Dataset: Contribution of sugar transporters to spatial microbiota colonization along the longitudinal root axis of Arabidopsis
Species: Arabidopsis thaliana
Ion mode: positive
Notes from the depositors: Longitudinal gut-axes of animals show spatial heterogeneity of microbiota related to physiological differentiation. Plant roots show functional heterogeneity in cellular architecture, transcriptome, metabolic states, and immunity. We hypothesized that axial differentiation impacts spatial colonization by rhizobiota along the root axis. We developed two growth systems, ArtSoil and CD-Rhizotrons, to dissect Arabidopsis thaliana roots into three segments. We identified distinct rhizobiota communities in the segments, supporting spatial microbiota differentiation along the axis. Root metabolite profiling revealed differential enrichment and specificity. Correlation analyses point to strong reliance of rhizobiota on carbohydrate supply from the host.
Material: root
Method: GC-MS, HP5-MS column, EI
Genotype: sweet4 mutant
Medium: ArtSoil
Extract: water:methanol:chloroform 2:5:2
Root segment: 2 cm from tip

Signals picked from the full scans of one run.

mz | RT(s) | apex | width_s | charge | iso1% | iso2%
100.1 | 781 | 2.6e4 | 2 | 1 | 14 | -
204.1 | 782 | 4.5e4 | 1 | 1 | 20 | 9
217.1 | 782 | 4.2e4 | 1 | 1 | 21 | 10
73.1 | 795 | 3.1e5 | 2 | 1 | 9 | -
227.1 | 795 | 1.6e5 | 1 | 1 | 24 | 15
203.1 | 795 | 1.3e5 | 2 | - | - | -
204.1 | 795 | 6.6e4 | 2 | - | - | -
317.2 | 795 | 6.4e4 | 1 | 1 | 32 | -
156.1 | 795 | 6.1e4 | 2 | - | - | -
128.1 | 795 | 4.2e4 | 2 | - | - | -
133.0 | 795 | 3.3e4 | 2 | - | - | -
216.1 | 795 | 2.9e4 | 1 | - | - | -
131.0 | 795 | 2.8e4 | 3 | - | - | -
126.1 | 795 | 2.4e4 | 2 | - | - | -
190.1 | 795 | 1.7e4 | 2 | - | - | -
188.0 | 795 | 1.7e4 | 2 | - | - | -
344.2 | 795 | 1.4e4 | 1 | - | - | -
217.1 | 795 | 2.5e5 | 2 | - | - | -
205.1 | 795 | 1.3e5 | 2 | 1 | 21 | 13
319.2 | 795 | 1.2e5 | 2 | 1 | 29 | 14
103.0 | 795 | 1.0e5 | 2 | 1 | 10 | 6
307.2 | 795 | 7.5e4 | 2 | 1 | 27 | 14
218.1 | 795 | 7.1e4 | 2 | - | - | -
129.1 | 795 | 6.8e4 | 2 | - | - | -
189.1 | 795 | 5.4e4 | 2 | - | - | -
155.1 | 795 | 4.8e4 | 2 | - | - | -
117.0 | 795 | 4.0e4 | 2 | 1 | 15 | 11
219.1 | 795 | 2.7e4 | 2 | 1 | 22 | -
191.1 | 795 | 2.6e4 | 2 | 1 | 19 | 9
277.1 | 795 | 2.2e4 | 2 | 1 | 29 | 20
243.1 | 795 | 2.2e4 | 2 | - | - | -
157.0 | 795 | 2.0e4 | 2 | - | - | -
332.1 | 795 | 2.0e4 | 2 | 1 | 37 | 17
130.0 | 795 | 1.8e4 | 2 | - | - | -
186.1 | 796 | 2.5e4 | 2 | - | - | -
205.1 | 805 | 1.3e4 | 2 | 1 | 23 | -
117.1 | 805 | 2.2e4 | 2 | - | - | -
129.1 | 809 | 2.3e4 | 4 | - | - | -
259.1 | 809 | 1.6e4 | 2 | 1 | 23 | 15
349.2 | 809 | 1.4e4 | 2 | 1 | 31 | 17
